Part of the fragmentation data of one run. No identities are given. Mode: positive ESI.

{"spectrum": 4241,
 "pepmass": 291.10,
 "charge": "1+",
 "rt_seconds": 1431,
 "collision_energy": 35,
 "mz": [189.20, 230.26, 245.24, 246.20, 248.22, 274.22],
 "intensity": [4, 2, 3, 25, 5, 100]}

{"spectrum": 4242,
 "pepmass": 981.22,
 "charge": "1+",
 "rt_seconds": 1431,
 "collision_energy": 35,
 "mz": [273.14, 357.21, 449.23, 533.21, 625.11, 629.11, 803.18, 804.35, 805.08, 963.05],
 "intensity": [4, 12, 12, 8, 3, 2, 6, 13, 100, 5]}

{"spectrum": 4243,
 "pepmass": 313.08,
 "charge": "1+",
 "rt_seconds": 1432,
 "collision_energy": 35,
 "mz": [269.11],
 "intensity": [100]}

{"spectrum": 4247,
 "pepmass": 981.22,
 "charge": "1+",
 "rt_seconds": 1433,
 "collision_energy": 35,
 "mz": [273.13, 357.12, 449.27, 533.13, 625.16, 803.07, 805.03, 937.58, 962.59],
 "intensity": [5, 10, 14, 8, 4, 6, 100, 2, 3]}

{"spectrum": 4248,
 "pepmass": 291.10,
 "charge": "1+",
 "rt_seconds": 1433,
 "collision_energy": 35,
 "mz": [131.13, 189.24, 230.17, 245.34, 246.15, 248.20, 274.08],
 "intensity": [2, 3, 2, 2, 22, 3, 100]}

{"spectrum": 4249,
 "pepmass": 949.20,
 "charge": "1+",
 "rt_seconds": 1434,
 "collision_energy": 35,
 "mz": [273.27, 325.18, 449.33, 501.19, 502.21, 625.27, 770.95, 772.16, 773.20, 904.28, 905.23, 917.30, 929.52, 930.90],
 "intensity": [17, 16, 17, 19, 3, 3, 12, 39, 100, 3, 3, 3, 2, 6]}

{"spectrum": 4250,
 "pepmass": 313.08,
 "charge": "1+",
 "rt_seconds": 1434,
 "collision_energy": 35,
 "mz": [269.13],
 "intensity": [100]}

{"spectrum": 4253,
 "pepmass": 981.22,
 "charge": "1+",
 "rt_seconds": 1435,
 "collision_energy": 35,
 "mz": [273.13, 303.26, 357.04, 447.20, 449.18, 533.17, 625.17, 803.05, 804.19, 805.07, 936.45, 937.50, 960.95, 962.57],
 "intensity": [3, 3, 10, 3, 9, 14, 6, 9, 14, 100, 2, 2, 2, 3]}

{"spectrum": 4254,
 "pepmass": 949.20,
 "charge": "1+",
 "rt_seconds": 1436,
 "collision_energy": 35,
 "mz": [271.21, 273.07, 325.10, 449.15, 500.96, 771.01, 772.26, 773.18, 887.55, 904.57, 917.27, 929.63, 930.48, 931.58],
 "intensity": [3, 17, 12, 16, 13, 7, 30, 100, 3, 2, 3, 4, 6, 2]}

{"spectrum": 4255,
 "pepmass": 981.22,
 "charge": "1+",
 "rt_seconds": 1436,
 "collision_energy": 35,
 "mz": [273.25, 274.26, 357.24, 449.26, 533.19, 561.06, 803.40, 805.12, 806.09, 900.85, 937.45, 949.19, 952.46, 963.29],
 "intensity": [11, 13, 15, 14, 12, 7, 10, 75, 100, 12, 7, 8, 8, 21]}

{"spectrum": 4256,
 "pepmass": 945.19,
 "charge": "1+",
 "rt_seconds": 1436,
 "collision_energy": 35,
 "mz": [271.33, 323.18, 384.59, 446.77, 447.47, 499.07, 623.18, 763.48, 769.05, 900.36, 901.39, 912.31, 926.18, 927.45],
 "intensity": [19, 9, 5, 4, 8, 9, 5, 3, 100, 3, 5, 5, 10, 6]}

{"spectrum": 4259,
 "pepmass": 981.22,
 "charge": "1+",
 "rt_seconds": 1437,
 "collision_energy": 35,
 "mz": [273.29, 355.24, 357.21, 449.20, 533.17, 621.54, 625.16, 803.09, 804.33, 805.18, 875.54, 919.70, 959.17, 962.08],
 "intensity": [5, 3, 10, 12, 8, 3, 4, 8, 19, 100, 4, 4, 4, 6]}

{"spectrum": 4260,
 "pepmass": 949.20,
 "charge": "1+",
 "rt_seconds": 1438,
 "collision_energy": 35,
 "mz": [273.18, 325.13, 447.51, 449.05, 501.07, 597.13, 771.28, 772.58, 773.23, 774.96, 904.46, 905.34, 916.30, 930.48],
 "intensity": [16, 15, 4, 16, 15, 3, 9, 39, 100, 4, 7, 6, 5, 5]}

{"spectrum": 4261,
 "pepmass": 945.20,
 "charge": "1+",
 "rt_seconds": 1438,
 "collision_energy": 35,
 "mz": [271.20, 305.10, 322.99, 386.34, 447.07, 498.93, 769.05, 782.37, 794.39, 900.70, 901.49, 912.25, 926.50, 927.42],
 "intensity": [14, 3, 15, 3, 8, 9, 100, 3, 4, 5, 2, 8, 9, 4]}

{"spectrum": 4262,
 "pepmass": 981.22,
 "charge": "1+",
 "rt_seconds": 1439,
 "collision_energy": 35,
 "mz": [357.24, 449.44, 533.05, 534.34, 782.53, 804.43, 805.16, 806.09, 819.12, 929.09, 937.43, 949.47, 961.15, 963.65],
 "intensity": [21, 16, 12, 10, 7, 27, 56, 100, 19, 9, 8, 12, 18, 10]}

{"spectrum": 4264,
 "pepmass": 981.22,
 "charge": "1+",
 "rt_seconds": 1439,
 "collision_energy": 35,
 "mz": [273.18, 355.14, 356.59, 357.22, 447.26, 449.19, 531.16, 533.17, 625.18, 803.05, 804.25, 805.08, 960.90, 962.26],
 "intensity": [4, 5, 3, 10, 2, 14, 5, 14, 2, 67, 36, 100, 2, 2]}

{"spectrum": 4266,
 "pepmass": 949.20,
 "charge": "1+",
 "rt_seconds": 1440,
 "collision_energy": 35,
 "mz": [273.18, 325.01, 449.26, 501.21, 625.28, 770.43, 771.09, 771.96, 773.05, 859.63, 905.37, 916.45, 930.45, 931.41],
 "intensity": [14, 7, 10, 4, 3, 3, 6, 12, 100, 3, 3, 8, 8, 5]}

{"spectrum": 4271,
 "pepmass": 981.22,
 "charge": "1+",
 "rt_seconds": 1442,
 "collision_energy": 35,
 "mz": [273.12, 357.13, 448.95, 533.07, 588.08, 761.55, 802.78, 804.02, 805.13, 819.45, 936.54, 937.66, 962.09, 963.11],
 "intensity": [8, 8, 12, 15, 5, 5, 10, 13, 100, 6, 7, 5, 5, 12]}

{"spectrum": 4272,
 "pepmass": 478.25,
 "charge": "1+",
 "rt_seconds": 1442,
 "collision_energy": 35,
 "mz": [175.20, 273.24, 316.20, 321.10, 415.16, 430.93, 432.25, 434.40, 440.07, 446.17, 455.85, 458.47, 460.04, 468.18],
 "intensity": [35, 10, 12, 16, 20, 10, 12, 11, 11, 13, 11, 15, 100, 16]}

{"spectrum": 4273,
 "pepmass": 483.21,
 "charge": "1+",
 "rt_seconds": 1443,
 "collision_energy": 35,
 "mz": [289.22, 291.14, 463.28, 465.21],
 "intensity": [3, 29, 6, 100]}

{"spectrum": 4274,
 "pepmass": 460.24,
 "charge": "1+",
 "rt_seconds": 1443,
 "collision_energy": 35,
 "mz": [133.14, 175.16, 249.08, 250.94, 321.09, 405.16, 414.29, 416.37, 423.06, 440.19, 441.58, 442.34, 443.15, 450.97],
 "intensity": [5, 100, 4, 3, 14, 4, 2, 5, 4, 3, 3, 5, 3, 2]}

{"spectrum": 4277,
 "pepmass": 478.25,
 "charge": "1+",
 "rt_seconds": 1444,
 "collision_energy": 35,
 "mz": [175.26, 194.93, 321.03, 353.80, 413.36, 415.32, 425.07, 433.28, 434.31, 446.14, 458.37, 459.69, 460.30, 468.95],
 "intensity": [77, 32, 35, 22, 24, 56, 21, 21, 38, 22, 42, 45, 100, 43]}

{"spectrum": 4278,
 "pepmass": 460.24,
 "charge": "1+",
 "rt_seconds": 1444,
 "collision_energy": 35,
 "mz": [133.18, 175.18, 248.89, 315.14, 321.04, 387.14, 405.23, 415.27, 416.42, 423.21, 425.05, 441.42, 442.36, 443.26],
 "intensity": [6, 100, 3, 4, 15, 3, 3, 6, 6, 6, 3, 3, 11, 7]}

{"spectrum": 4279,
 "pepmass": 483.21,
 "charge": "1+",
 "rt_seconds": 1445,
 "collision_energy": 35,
 "mz": [289.17, 291.19, 463.29, 465.23],
 "intensity": [6, 29, 6, 100]}

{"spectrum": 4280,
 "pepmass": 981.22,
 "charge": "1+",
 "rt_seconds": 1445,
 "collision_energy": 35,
 "mz": [357.06, 449.42, 532.80, 712.18, 804.54, 805.22, 818.89, 861.38, 936.73, 937.57, 949.19, 951.38, 962.49, 963.44],
 "intensity": [18, 12, 15, 12, 62, 100, 8, 11, 14, 8, 20, 16, 19, 17]}

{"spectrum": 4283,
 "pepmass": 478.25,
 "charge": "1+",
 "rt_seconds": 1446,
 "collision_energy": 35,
 "mz": [175.30, 193.26, 195.21, 229.35, 230.26, 397.45, 413.34, 433.31, 434.38, 446.25, 460.31, 461.69, 468.28, 469.12],
 "intensity": [100, 23, 30, 5, 14, 5, 20, 6, 9, 16, 29, 17, 6, 8]}

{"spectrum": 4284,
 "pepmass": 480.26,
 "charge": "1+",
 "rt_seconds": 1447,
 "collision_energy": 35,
 "mz": [175.14, 195.14, 416.36, 420.33, 435.37, 436.30, 442.47, 460.26, 461.44, 462.30, 470.94],
 "intensity": [100, 66, 2, 3, 2, 4, 3, 3, 2, 9, 3]}

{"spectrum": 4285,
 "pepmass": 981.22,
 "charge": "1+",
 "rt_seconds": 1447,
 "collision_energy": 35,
 "mz": [357.06, 447.09, 449.21, 533.23, 773.90, 803.30, 805.01, 936.62, 937.33, 943.74, 949.44, 960.11, 962.74, 963.53],
 "intensity": [9, 6, 5, 11, 5, 6, 100, 11, 18, 5, 7, 8, 8, 14]}

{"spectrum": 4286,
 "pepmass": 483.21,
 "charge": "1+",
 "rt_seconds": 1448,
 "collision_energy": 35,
 "mz": [175.13, 195.19, 245.22, 247.19, 287.13, 289.13, 291.05, 439.28, 462.44, 463.27, 464.66, 465.33],
 "intensity": [5, 4, 5, 3, 9, 100, 100, 8, 3, 8, 17, 81]}

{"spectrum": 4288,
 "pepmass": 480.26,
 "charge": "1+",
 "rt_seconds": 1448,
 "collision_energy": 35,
 "mz": [147.20, 175.19, 176.19, 193.09, 195.03, 196.08, 289.11, 460.45, 461.33],
 "intensity": [2, 100, 6, 3, 61, 3, 5, 2, 3]}

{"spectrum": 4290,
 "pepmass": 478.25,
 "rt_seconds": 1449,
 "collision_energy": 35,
 "mz": [175.15, 193.15, 195.11, 413.52, 414.32, 416.36, 417.23, 433.12, 434.34, 446.09, 458.53, 460.31, 461.95, 468.87],
 "intensity": [100, 32, 36, 7, 6, 4, 5, 7, 7, 8, 8, 35, 22, 4]}

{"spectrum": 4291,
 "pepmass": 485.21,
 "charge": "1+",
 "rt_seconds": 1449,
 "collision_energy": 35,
 "mz": [247.07, 289.08, 291.15, 441.27],
 "intensity": [4, 10, 100, 4]}

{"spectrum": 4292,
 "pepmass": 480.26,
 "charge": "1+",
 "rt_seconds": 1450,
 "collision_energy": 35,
 "mz": [175.16, 176.19, 195.13, 196.25, 245.23, 287.09, 289.20, 419.26, 433.48, 437.19, 457.83, 461.18, 463.24, 464.63],
 "intensity": [21, 28, 19, 17, 2, 8, 100, 3, 2, 9, 2, 4, 23, 6]}

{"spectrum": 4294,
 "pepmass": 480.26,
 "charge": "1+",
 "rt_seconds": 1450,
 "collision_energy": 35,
 "mz": [147.17, 175.22, 176.20, 193.11, 194.55, 195.17, 196.22, 289.08, 461.27],
 "intensity": [2, 100, 6, 3, 10, 53, 2, 4, 2]}

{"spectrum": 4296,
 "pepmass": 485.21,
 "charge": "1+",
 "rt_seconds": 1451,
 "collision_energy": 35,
 "mz": [247.13, 289.15, 291.11, 441.26],
 "intensity": [4, 8, 100, 3]}

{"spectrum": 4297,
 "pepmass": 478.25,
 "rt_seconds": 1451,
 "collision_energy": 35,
 "mz": [175.29, 193.05, 195.18, 291.07, 396.32, 413.93, 416.17, 434.37, 446.32, 454.58, 458.51, 460.30, 462.52, 468.05],
 "intensity": [100, 29, 44, 8, 9, 17, 8, 8, 10, 6, 11, 28, 12, 7]}

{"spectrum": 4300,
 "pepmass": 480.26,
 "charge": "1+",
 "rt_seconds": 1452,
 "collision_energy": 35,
 "mz": [147.21, 175.18, 176.18, 193.12, 195.06, 289.17],
 "intensity": [2, 100, 5, 4, 62, 5]}

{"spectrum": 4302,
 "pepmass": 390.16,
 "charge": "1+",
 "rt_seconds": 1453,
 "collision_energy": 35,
 "mz": [126.98, 189.14, 212.96, 215.07, 230.97, 233.10, 248.18, 249.04, 309.31, 319.23, 336.46, 337.16, 354.30, 355.15],
 "intensity": [19, 10, 11, 30, 79, 19, 13, 31, 10, 16, 50, 100, 14, 20]}

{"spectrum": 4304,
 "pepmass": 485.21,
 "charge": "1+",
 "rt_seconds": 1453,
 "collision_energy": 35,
 "mz": [247.14, 289.18, 291.08, 441.37],
 "intensity": [5, 9, 100, 4]}

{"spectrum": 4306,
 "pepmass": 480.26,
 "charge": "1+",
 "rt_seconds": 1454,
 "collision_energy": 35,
 "mz": [147.18, 175.19, 176.26, 193.12, 194.48, 195.13, 289.10, 460.31, 461.23, 462.39, 463.42],
 "intensity": [2, 100, 6, 4, 6, 52, 5, 2, 5, 3, 2]}

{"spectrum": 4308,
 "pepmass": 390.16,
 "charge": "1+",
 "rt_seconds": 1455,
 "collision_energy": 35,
 "mz": [127.00, 189.15, 215.07, 231.00, 232.15, 233.20, 248.29, 249.07, 319.26, 335.08, 336.35, 337.21, 354.40, 355.00],
 "intensity": [17, 7, 27, 67, 7, 13, 11, 24, 12, 7, 25, 100, 9, 18]}

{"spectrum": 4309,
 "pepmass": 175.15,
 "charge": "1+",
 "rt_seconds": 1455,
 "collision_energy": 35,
 "mz": [69.05, 80.99, 95.05, 105.06, 107.06, 119.06, 130.10, 133.07, 147.10, 157.15, 158.19],
 "intensity": [3, 3, 4, 9, 2, 79, 3, 100, 18, 4, 2]}

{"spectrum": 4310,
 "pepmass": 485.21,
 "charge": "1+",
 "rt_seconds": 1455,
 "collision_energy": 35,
 "mz": [247.08, 289.13, 291.15, 441.30, 465.35, 467.21],
 "intensity": [5, 9, 100, 5, 3, 4]}

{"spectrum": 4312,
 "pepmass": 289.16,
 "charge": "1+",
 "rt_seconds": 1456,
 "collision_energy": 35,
 "mz": [235.10, 253.11, 271.00],
 "intensity": [7, 100, 47]}

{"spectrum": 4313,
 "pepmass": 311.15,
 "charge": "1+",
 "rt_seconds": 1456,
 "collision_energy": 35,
 "mz": [231.12, 249.17, 251.14, 275.32, 293.20, 302.02],
 "intensity": [3, 100, 31, 2, 57, 2]}

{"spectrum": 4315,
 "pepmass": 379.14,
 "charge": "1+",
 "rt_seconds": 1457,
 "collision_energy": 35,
 "mz": [337.29, 347.20, 361.21],
 "intensity": [3, 100, 2]}

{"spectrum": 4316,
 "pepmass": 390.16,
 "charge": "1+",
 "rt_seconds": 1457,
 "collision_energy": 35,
 "mz": [127.06, 215.20, 230.98, 233.19, 248.29, 249.09, 309.36, 319.19, 327.08, 334.99, 336.27, 337.18, 355.01, 371.24],
 "intensity": [13, 26, 60, 12, 9, 23, 8, 12, 50, 11, 20, 100, 17, 9]}

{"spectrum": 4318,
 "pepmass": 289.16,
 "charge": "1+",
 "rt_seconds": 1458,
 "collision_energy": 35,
 "mz": [235.13, 253.09, 270.98],
 "intensity": [7, 100, 47]}

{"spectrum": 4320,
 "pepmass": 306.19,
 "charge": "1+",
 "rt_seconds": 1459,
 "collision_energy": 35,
 "mz": [144.12, 271.02, 288.98],
 "intensity": [4, 2, 100]}

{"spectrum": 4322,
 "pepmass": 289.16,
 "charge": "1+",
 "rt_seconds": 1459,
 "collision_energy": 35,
 "mz": [236.07, 244.31, 248.03, 254.05, 259.19, 262.26, 270.25, 272.11, 273.14, 274.28, 275.30, 280.42, 281.42],
 "intensity": [8, 2, 2, 100, 2, 2, 2, 57, 5, 3, 3, 2, 4]}

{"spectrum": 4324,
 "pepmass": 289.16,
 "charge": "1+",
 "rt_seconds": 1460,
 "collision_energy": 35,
 "mz": [235.16, 253.13, 271.01],
 "intensity": [7, 100, 47]}

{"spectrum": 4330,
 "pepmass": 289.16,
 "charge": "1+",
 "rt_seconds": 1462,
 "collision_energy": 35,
 "mz": [235.08, 253.06, 254.18, 270.40, 271.06],
 "intensity": [7, 100, 2, 8, 46]}

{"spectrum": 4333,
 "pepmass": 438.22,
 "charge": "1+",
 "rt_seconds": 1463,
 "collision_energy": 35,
 "mz": [135.08, 137.23, 261.20, 279.24, 317.19, 365.15, 383.18, 392.13, 393.10, 400.60, 401.24, 403.30, 418.41, 420.30],
 "intensity": [29, 19, 8, 12, 21, 16, 51, 6, 6, 34, 100, 8, 8, 11]}

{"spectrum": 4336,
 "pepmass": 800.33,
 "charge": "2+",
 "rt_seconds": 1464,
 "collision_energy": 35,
 "mz": [525.16, 534.23, 534.99, 535.98, 1053.38, 1054.53, 1055.37, 1056.46, 1057.44, 1058.40, 1187.33, 1188.38, 1189.37, 1190.38],
 "intensity": [15, 100, 67, 14, 18, 18, 40, 30, 51, 26, 20, 14, 33, 15]}

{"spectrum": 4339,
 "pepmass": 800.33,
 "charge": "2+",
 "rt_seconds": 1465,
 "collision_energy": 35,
 "mz": [468.28, 525.16, 534.37, 535.28, 535.99, 544.37, 1055.30, 1056.46, 1057.39, 1058.44, 1187.36, 1188.54, 1189.43, 1190.42],
 "intensity": [7, 11, 100, 19, 8, 19, 10, 23, 73, 14, 7, 15, 39, 10]}

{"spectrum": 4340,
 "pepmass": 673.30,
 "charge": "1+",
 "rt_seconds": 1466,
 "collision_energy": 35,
 "mz": [303.37, 321.23, 323.30, 341.08, 342.99, 621.10, 632.55, 633.22, 635.20, 640.30, 641.25, 653.22, 654.42, 655.31],
 "intensity": [11, 14, 12, 26, 10, 11, 7, 38, 17, 10, 19, 100, 6, 22]}

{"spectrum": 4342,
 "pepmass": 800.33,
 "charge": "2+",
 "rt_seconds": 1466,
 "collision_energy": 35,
 "mz": [525.23, 534.25, 535.05, 544.43, 1053.33, 1054.46, 1055.36, 1056.53, 1057.43, 1058.46, 1187.40, 1188.42, 1189.40, 1190.30],
 "intensity": [13, 100, 72, 18, 23, 18, 49, 35, 59, 22, 20, 21, 27, 16]}

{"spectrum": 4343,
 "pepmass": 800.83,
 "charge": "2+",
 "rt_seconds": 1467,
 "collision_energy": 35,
 "mz": [468.18, 525.18, 534.38, 535.32, 544.18, 734.21, 1055.46, 1056.78, 1057.47, 1058.44, 1187.22, 1188.36, 1189.34, 1190.30],
 "intensity": [7, 10, 100, 22, 9, 7, 13, 41, 60, 11, 8, 10, 47, 8]}

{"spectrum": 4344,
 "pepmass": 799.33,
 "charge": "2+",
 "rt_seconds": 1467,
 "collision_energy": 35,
 "mz": [381.28, 468.27, 525.35, 534.39, 535.41, 543.59, 709.16, 767.23, 1053.30, 1054.31, 1055.40, 1185.40, 1186.40, 1187.49],
 "intensity": [9, 8, 14, 100, 15, 9, 6, 8, 21, 35, 72, 11, 28, 39]}

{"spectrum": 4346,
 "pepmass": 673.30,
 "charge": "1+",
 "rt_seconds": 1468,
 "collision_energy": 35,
 "mz": [303.26, 305.21, 321.27, 323.16, 341.28, 343.14, 621.32, 633.12, 635.22, 640.31, 641.25, 652.70, 653.31, 655.29],
 "intensity": [12, 11, 21, 9, 27, 10, 20, 52, 22, 9, 33, 24, 100, 26]}

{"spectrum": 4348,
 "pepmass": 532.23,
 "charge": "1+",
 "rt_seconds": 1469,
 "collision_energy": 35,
 "mz": [355.21, 498.26, 499.27, 500.23, 501.24],
 "intensity": [2, 43, 18, 100, 26]}

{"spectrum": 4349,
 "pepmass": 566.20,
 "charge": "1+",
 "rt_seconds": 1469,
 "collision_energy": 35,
 "mz": [181.10, 316.28, 318.23, 386.22],
 "intensity": [13, 4, 100, 28]}

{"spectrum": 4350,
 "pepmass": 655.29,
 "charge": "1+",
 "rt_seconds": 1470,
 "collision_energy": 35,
 "mz": [287.22, 303.24, 305.25, 529.36, 579.37, 622.65, 623.30, 634.64, 635.34, 636.46, 637.35],
 "intensity": [3, 2, 5, 5, 3, 10, 49, 9, 100, 3, 10]}

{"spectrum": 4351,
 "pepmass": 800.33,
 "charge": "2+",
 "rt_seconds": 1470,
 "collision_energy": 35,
 "mz": [468.24, 525.14, 534.22, 535.02, 544.26, 756.33, 768.09, 1054.99, 1055.81, 1056.60, 1057.45, 1187.56, 1188.45, 1189.48],
 "intensity": [15, 16, 98, 57, 15, 14, 15, 37, 26, 100, 52, 14, 34, 45]}

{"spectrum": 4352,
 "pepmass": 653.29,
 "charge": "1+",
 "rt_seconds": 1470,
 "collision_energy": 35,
 "mz": [271.13, 287.32, 303.23, 305.21, 527.33, 577.37, 608.91, 621.24, 633.32, 634.66, 635.33],
 "intensity": [6, 2, 5, 5, 8, 3, 2, 73, 100, 4, 41]}

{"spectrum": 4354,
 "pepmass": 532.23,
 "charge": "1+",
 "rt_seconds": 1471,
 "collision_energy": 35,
 "mz": [355.22, 498.26, 499.43, 500.23, 501.19],
 "intensity": [2, 41, 27, 100, 25]}

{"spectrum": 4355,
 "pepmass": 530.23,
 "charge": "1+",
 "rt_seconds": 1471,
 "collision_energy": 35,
 "mz": [498.21],
 "intensity": [100]}

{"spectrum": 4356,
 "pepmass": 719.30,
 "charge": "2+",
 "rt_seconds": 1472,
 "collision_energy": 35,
 "mz": [312.25, 387.39, 453.20, 454.12, 463.36, 687.33, 843.41, 892.84, 893.49, 894.48, 895.48, 1025.48, 1026.46, 1027.49],
 "intensity": [10, 15, 100, 56, 31, 9, 8, 11, 37, 18, 24, 29, 15, 18]}

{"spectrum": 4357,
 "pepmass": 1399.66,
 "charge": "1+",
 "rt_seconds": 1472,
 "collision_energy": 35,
 "mz": [1267.12, 1353.80],
 "intensity": [86, 100]}

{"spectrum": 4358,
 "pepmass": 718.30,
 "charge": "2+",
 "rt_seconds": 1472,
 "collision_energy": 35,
 "mz": [387.34, 453.34, 454.27, 462.32, 463.30, 685.16, 843.46, 890.82, 891.43, 892.62, 893.51, 1023.33, 1024.40, 1025.40],
 "intensity": [17, 100, 15, 7, 21, 15, 6, 6, 26, 16, 21, 21, 10, 19]}

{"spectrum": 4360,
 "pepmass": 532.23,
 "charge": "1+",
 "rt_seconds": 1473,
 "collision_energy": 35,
 "mz": [355.22, 498.26, 499.42, 500.22, 501.20],
 "intensity": [2, 36, 25, 100, 25]}

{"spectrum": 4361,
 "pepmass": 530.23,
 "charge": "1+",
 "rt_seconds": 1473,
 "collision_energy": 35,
 "mz": [498.24],
 "intensity": [100]}

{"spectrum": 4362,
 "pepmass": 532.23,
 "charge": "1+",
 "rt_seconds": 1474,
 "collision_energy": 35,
 "mz": [500.17, 501.23],
 "intensity": [12, 100]}

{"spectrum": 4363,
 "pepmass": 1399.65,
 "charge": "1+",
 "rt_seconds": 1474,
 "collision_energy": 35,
 "mz": [875.69, 989.42, 1061.69, 1249.39],
 "intensity": [100, 34, 78, 100]}

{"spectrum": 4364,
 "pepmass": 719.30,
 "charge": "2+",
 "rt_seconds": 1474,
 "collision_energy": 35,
 "mz": [312.26, 387.31, 423.01, 453.35, 454.38, 463.36, 843.48, 845.51, 893.46, 894.44, 895.43, 1025.44, 1026.43, 1027.51],
 "intensity": [7, 12, 5, 100, 21, 22, 4, 5, 25, 12, 17, 17, 10, 13]}

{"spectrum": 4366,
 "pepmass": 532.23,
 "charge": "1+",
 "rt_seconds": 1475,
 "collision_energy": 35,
 "mz": [355.20, 498.25, 499.44, 500.31, 501.21],
 "intensity": [2, 39, 28, 100, 26]}

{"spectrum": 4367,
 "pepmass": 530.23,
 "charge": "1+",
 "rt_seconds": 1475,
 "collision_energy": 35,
 "mz": [498.20],
 "intensity": [100]}

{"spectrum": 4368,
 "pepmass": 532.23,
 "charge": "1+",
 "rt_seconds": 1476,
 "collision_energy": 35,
 "mz": [500.45, 501.23],
 "intensity": [28, 100]}

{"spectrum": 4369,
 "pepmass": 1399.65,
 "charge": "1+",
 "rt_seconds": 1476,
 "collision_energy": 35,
 "mz": [612.66, 869.55, 1157.54],
 "intensity": [47, 100, 29]}

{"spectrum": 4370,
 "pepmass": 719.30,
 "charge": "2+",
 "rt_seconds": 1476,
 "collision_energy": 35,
 "mz": [312.14, 387.30, 453.38, 454.40, 463.37, 464.40, 892.67, 893.51, 894.49, 895.45, 1024.88, 1025.53, 1026.54, 1027.46],
 "intensity": [6, 13, 100, 24, 20, 4, 5, 24, 13, 11, 5, 14, 9, 10]}

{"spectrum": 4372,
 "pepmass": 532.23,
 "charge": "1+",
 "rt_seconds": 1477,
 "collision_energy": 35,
 "mz": [498.31, 499.47, 500.23, 501.18],
 "intensity": [33, 28, 100, 25]}

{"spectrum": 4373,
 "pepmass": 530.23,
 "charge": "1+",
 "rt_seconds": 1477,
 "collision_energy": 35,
 "mz": [498.20],
 "intensity": [100]}

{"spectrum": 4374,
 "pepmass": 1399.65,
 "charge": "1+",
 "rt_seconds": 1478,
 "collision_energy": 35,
 "mz": [543.58, 1062.10, 1237.26],
 "intensity": [22, 12, 100]}

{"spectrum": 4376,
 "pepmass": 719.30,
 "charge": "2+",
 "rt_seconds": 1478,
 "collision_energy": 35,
 "mz": [312.21, 363.30, 387.26, 388.03, 453.35, 454.23, 454.97, 463.39, 893.45, 894.49, 895.52, 1025.51, 1026.50, 1027.48],
 "intensity": [7, 6, 13, 7, 100, 18, 7, 22, 22, 10, 18, 13, 8, 12]}

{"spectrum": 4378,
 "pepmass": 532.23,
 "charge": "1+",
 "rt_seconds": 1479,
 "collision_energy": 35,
 "mz": [355.18, 498.19, 499.24, 500.26, 501.25],
 "intensity": [2, 30, 20, 100, 24]}

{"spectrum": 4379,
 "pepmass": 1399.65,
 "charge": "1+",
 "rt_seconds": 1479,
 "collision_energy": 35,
 "mz": [889.21, 915.08],
 "intensity": [100, 45]}

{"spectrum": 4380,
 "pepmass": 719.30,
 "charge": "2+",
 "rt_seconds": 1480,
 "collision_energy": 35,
 "mz": [312.29, 387.37, 453.36, 454.36, 463.34, 556.39, 892.72, 893.44, 894.46, 895.41, 1024.91, 1025.55, 1026.45, 1027.51],
 "intensity": [9, 16, 100, 23, 17, 4, 6, 24, 12, 11, 5, 12, 7, 9]}

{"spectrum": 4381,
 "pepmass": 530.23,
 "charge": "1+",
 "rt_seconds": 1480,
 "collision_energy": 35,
 "mz": [498.25],
 "intensity": [100]}

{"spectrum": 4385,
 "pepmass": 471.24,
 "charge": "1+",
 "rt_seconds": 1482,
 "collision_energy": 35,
 "mz": [304.35, 309.30, 349.21, 350.26, 367.25, 385.21, 406.06, 407.00, 408.12, 427.37, 433.11, 439.27, 453.12, 454.19],
 "intensity": [10, 7, 13, 34, 10, 9, 8, 7, 30, 14, 9, 12, 48, 100]}

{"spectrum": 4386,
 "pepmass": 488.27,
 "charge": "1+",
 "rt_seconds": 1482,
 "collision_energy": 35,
 "mz": [176.76, 177.85, 190.96, 207.94, 209.12, 258.92, 294.91, 296.01, 340.00, 341.06, 400.07, 401.13, 445.36, 471.52],
 "intensity": [51, 29, 29, 28, 24, 27, 58, 40, 52, 100, 27, 85, 35, 56]}

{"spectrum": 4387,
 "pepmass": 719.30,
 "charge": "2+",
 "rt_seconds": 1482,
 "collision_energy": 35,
 "mz": [312.21, 387.32, 453.20, 454.03, 454.99, 463.32, 556.37, 557.24, 893.46, 894.50, 895.44, 1025.42, 1026.38, 1027.51],
 "intensity": [11, 18, 100, 54, 8, 23, 6, 7, 34, 12, 22, 18, 12, 17]}

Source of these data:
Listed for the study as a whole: Medicago truncatula, blank sample
Mass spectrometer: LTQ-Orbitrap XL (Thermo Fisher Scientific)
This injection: treatment: 18O-labeled; tissue: shoot; organism: Medicago truncatula; cultivar: Jemalong A17
Project: Medicago truncatula shoot metabolite analysis using stable isotopes
Repository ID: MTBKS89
